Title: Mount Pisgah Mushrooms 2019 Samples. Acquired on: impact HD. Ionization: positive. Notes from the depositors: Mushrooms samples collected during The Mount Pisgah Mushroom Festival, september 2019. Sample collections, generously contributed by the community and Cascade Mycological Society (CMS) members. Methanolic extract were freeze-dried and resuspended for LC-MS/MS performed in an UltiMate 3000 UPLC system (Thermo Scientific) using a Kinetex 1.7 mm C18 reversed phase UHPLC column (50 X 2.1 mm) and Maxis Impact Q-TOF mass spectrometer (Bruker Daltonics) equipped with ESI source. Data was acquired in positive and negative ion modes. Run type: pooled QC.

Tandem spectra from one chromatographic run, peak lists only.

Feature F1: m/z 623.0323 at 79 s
289.9328 6, 290.9173 4, 331.9443 10, 351.9524 5, 393.9629 16,
413.9695 8, 415.9656 10, 455.9818 15, 457.9771 5, 475.9906 16,
477.9865 28, 540.0039 86, 541.0079 8, 558.0134 24, 623.0323 100

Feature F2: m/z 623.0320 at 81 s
289.9305 7, 290.9160 4, 331.9459 7, 351.9502 5, 393.9645 18,
413.9716 11, 415.9661 11, 455.9832 16, 457.9794 7, 475.9908 18,
477.9860 34, 540.0036 91, 541.0053 9, 558.0170 25, 623.0316 100

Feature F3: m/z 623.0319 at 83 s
289.9322 7, 331.9435 8, 351.9490 7, 393.9634 19, 413.9707 11,
415.9678 13, 455.9832 15, 475.9900 18, 477.9847 34, 540.0034 87,
541.0064 9, 558.0148 27, 623.0314 100

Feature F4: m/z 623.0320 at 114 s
269.9234 4, 291.9261 4, 331.9453 9, 351.9528 7, 353.9470 5,
373.9574 4, 393.9632 18, 413.9701 9, 415.9671 10, 455.9819 16,
457.9774 5, 475.9907 18, 477.9850 37, 478.9797 4, 540.0040 84,
541.0074 7, 558.0145 27, 623.0314 100

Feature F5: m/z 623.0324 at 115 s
289.9297 4, 331.9449 8, 351.9505 6, 393.9627 16, 413.9702 12,
415.9660 12, 455.9829 14, 457.9800 5, 475.9880 14, 477.9847 31,
540.0035 79, 541.0056 10, 558.0134 27, 623.0314 100

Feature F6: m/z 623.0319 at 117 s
289.9308 5, 291.9288 5, 331.9440 9, 351.9526 7, 353.9444 6,
393.9629 17, 413.9710 13, 415.9652 12, 455.9824 14, 457.9802 5,
475.9887 18, 477.9854 30, 540.0035 84, 541.0101 9, 558.0150 32,
623.0314 100

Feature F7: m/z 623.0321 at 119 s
289.9313 7, 331.9435 8, 351.9497 6, 393.9646 15, 413.9702 10,
415.9657 12, 455.9835 16, 457.9796 6, 475.9886 16, 477.9853 36,
540.0045 84, 541.0084 9, 558.0168 28, 623.0320 100

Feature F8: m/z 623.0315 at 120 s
289.9303 4, 331.9450 8, 351.9519 6, 353.9469 4, 393.9642 16,
413.9707 10, 415.9663 11, 455.9836 15, 457.9794 5, 475.9906 18,
477.9854 29, 540.0035 74, 541.0051 10, 558.0137 29, 559.0157 4,
623.0316 100

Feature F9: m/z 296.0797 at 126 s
147.0159 2, 168.0613 7, 180.0623 6, 197.9488 2, 200.0534 7,
208.0230 2, 209.0647 5, 236.0546 33, 237.0590 5, 240.0451 2,
268.0485 18, 268.0791 7, 269.0542 5, 296.0800 100

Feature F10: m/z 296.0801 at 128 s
112.9698 2, 130.9789 2, 167.0011 2, 168.0589 4, 180.0614 3,
189.0296 2, 198.0754 2, 200.0527 3, 227.0466 2, 227.1081 2,
236.0552 33, 237.0566 7, 238.0670 3, 240.0485 4, 268.0475 21,
269.0496 2, 296.0804 100

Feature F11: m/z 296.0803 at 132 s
93.0414 4, 173.0042 4, 200.0514 5, 236.0563 23, 237.0569 5,
268.0504 16, 296.0787 100

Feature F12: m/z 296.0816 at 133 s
95.0284 3, 168.0607 7, 194.9279 3, 200.0513 3, 236.0556 25,
237.0603 3, 240.0515 4, 268.0470 18, 268.0817 6, 269.0509 3,
296.0795 100

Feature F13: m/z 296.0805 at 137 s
168.0597 7, 169.0588 3, 200.0523 5, 208.0197 5, 209.0709 3,
214.9699 2, 236.0559 27, 268.0498 19, 268.0793 6, 296.0801 100

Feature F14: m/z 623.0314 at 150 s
289.9335 4, 331.9416 9, 351.9511 9, 353.9465 5, 373.9581 4,
393.9642 21, 413.9722 11, 415.9653 11, 455.9809 15, 457.9791 5,
475.9884 18, 477.9858 32, 540.0038 88, 541.0043 8, 558.0155 31,
623.0311 100

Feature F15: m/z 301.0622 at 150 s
92.0205 5, 108.0156 5, 145.0363 9, 146.0454 10, 226.0085 10,
301.0613 100

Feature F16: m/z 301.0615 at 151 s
93.0277 6, 108.0178 5, 109.0741 3, 145.0373 10, 153.0299 3,
155.9894 6, 162.0159 4, 180.0265 8, 181.0242 4, 186.0122 4,
188.9885 3, 198.0341 4, 207.9961 9, 213.9654 4, 215.1074 4,
226.0077 9, 235.9616 3, 237.0319 3, 301.0608 100

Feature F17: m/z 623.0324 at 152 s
289.9306 7, 331.9436 9, 351.9510 7, 353.9462 4, 393.9627 25,
413.9705 12, 415.9661 11, 455.9821 16, 457.9803 6, 475.9901 19,
477.9855 37, 540.0039 85, 541.0084 9, 558.0157 29, 623.0316 100

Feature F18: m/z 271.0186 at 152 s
65.0075 4, 80.0203 2, 92.0215 70, 93.0249 4, 108.0182 100,
109.0215 5, 110.0340 6, 116.0022 13, 155.9898 88, 156.9924 4,
157.9869 3, 271.0186 2

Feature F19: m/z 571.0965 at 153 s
226.0104 3, 293.0024 15, 301.0612 100, 302.0640 16, 303.0595 5

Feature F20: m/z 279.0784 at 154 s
65.0073 3, 92.0217 38, 93.0273 3, 95.0325 5, 107.0340 3,
108.0182 61, 109.0218 3, 110.0339 4, 122.0464 8, 123.0550 3,
124.0625 100, 125.0495 3, 125.0650 6, 155.9901 46, 156.9916 2,
186.0139 33, 187.0177 2, 204.0264 51, 205.0294 3, 213.0965 17,
214.0986 2, 279.0781 12

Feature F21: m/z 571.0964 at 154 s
226.0096 5, 293.0009 20, 294.0060 2, 301.0616 100, 302.0638 18,
303.0584 5

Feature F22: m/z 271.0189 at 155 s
65.0076 6, 80.0201 3, 92.0217 81, 93.0240 4, 108.0184 100,
109.0210 3, 110.0337 6, 116.0026 11, 155.9899 61, 156.9946 3,
157.9870 2

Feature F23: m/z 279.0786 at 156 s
92.0217 40, 93.0264 5, 95.0333 4, 108.0185 54, 109.0231 2,
110.0343 2, 122.0463 11, 124.0626 100, 125.0465 3, 125.0643 5,
155.9899 45, 186.0146 42, 204.0262 45, 213.0975 17, 279.0782 13

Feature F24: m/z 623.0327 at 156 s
269.9272 4, 289.9312 5, 331.9436 9, 351.9531 6, 353.9478 5,
393.9640 18, 413.9683 14, 415.9666 11, 455.9831 16, 457.9799 5,
475.9917 17, 477.9864 33, 478.9834 4, 540.0038 93, 541.0044 11,
558.0153 30, 623.0317 100

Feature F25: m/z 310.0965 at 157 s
182.0416 7, 210.0380 20, 210.0746 11, 211.0406 3, 238.0710 100,
239.0748 13, 282.0636 22, 283.0657 3, 310.0965 39

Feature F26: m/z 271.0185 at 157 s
65.0082 5, 74.9716 2, 80.0204 4, 84.9308 2, 92.0217 70,
93.0250 8, 108.0182 100, 109.0220 6, 110.0349 9, 116.0039 13,
155.9900 77, 156.9915 2, 157.9937 3, 177.9560 4, 271.0165 3

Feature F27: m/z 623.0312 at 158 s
269.9253 4, 289.9317 5, 290.9160 4, 331.9447 9, 351.9518 5,
353.9488 4, 393.9641 18, 413.9720 13, 415.9698 10, 455.9829 18,
457.9779 4, 475.9912 18, 477.9857 31, 540.0043 79, 541.0051 10,
558.0146 27, 623.0316 100

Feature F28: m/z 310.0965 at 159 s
182.0411 10, 210.0379 33, 210.0747 22, 211.0423 4, 211.0786 3,
236.0555 2, 238.0714 100, 239.0744 15, 282.0636 85, 283.0664 10,
310.0965 63

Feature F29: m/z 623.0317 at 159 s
289.9320 5, 331.9434 8, 351.9519 5, 353.9481 4, 393.9642 17,
413.9716 9, 415.9652 10, 455.9808 14, 457.9772 6, 475.9888 14,
477.9858 30, 540.0038 82, 541.0053 9, 558.0143 30, 623.0314 100

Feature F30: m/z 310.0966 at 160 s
182.0410 12, 210.0378 39, 210.0744 26, 211.0418 4, 211.0779 4,
236.0548 3, 238.0714 100, 239.0749 14, 282.0638 82, 283.0668 10,
310.0964 54

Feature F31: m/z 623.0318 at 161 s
269.9235 5, 289.9317 5, 331.9435 9, 333.9408 4, 351.9498 6,
393.9626 18, 395.9587 4, 413.9717 11, 415.9681 11, 455.9835 20,
457.9779 5, 475.9887 19, 477.9854 31, 478.9834 4, 540.0036 83,
541.0058 9, 558.0152 27, 623.0318 100

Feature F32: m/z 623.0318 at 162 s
331.9445 9, 351.9523 6, 373.9558 4, 393.9645 19, 395.9614 4,
413.9708 13, 415.9675 10, 455.9831 14, 457.9790 7, 475.9902 15,
477.9861 31, 540.0037 83, 541.0069 10, 558.0134 25, 623.0312 100

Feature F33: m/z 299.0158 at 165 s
65.0074 11, 92.0220 10, 92.9718 6, 93.0055 33, 94.0080 5,
95.0604 5, 108.0179 32, 114.9909 5, 116.0020 12, 120.0202 100,
136.0157 33, 138.0303 10, 148.0279 67, 177.9564 10, 183.9878 74,
185.9895 5, 299.0133 8

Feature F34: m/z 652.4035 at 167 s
70.0345 2, 147.0549 11, 169.1126 17, 185.1453 6, 197.1108 11,
198.1114 3, 213.1433 12, 227.0881 4, 244.1146 100, 245.1180 14,
310.2015 15, 311.2022 3, 409.2752 4, 440.2456 13, 441.2449 4

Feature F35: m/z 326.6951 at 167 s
70.0338 21, 72.0492 10, 84.0145 4, 86.0668 11, 115.0608 7,
130.0254 24, 147.0538 46, 169.1138 56, 183.1284 9, 185.1467 39,
186.1555 5, 197.1097 11, 211.1281 4, 213.1424 24, 227.0869 24,
244.1143 100, 245.1172 4, 253.0869 4, 254.0625 8, 255.0717 5,
262.9203 4, 285.0091 4, 298.0604 5

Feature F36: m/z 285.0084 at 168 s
65.0073 3, 92.0216 58, 93.0249 3, 108.0183 90, 109.0215 5,
110.0335 5, 120.0308 2, 129.9929 11, 131.9904 3, 155.9897 100,
156.9922 6, 157.9865 4

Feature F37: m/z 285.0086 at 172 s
65.0082 5, 80.0199 2, 92.0213 77, 93.0240 4, 108.0183 100,
109.0211 4, 110.0356 5, 129.9928 11, 131.9892 4, 155.9899 71,
156.9921 3

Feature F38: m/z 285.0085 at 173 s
65.0078 2, 92.0215 83, 93.0255 2, 108.0183 100, 109.0214 4,
110.0342 8, 129.9935 10, 131.9888 4, 155.9900 84, 156.9951 6,
157.9883 5, 178.1138 2, 285.0064 2

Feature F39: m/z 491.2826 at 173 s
70.0339 4, 119.0265 4, 124.0000 4, 136.0520 36, 137.0589 5,
229.1396 100, 230.1408 17, 235.1301 8, 260.9415 4, 266.1104 4,
351.1933 6

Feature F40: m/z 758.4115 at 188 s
70.0361 2, 199.0910 11, 200.0934 2, 217.1186 21, 227.0856 33,
228.0899 4, 229.1044 5, 245.1117 12, 247.1133 5, 268.1523 10,
273.1455 2, 326.1624 5, 344.1716 100, 345.1766 22, 346.1784 3,
387.2331 6, 415.2248 5, 471.2210 3, 491.2402 8, 542.2708 3,
588.3026 38, 589.3033 13, 641.3377 2, 659.3405 2, 758.4163 8
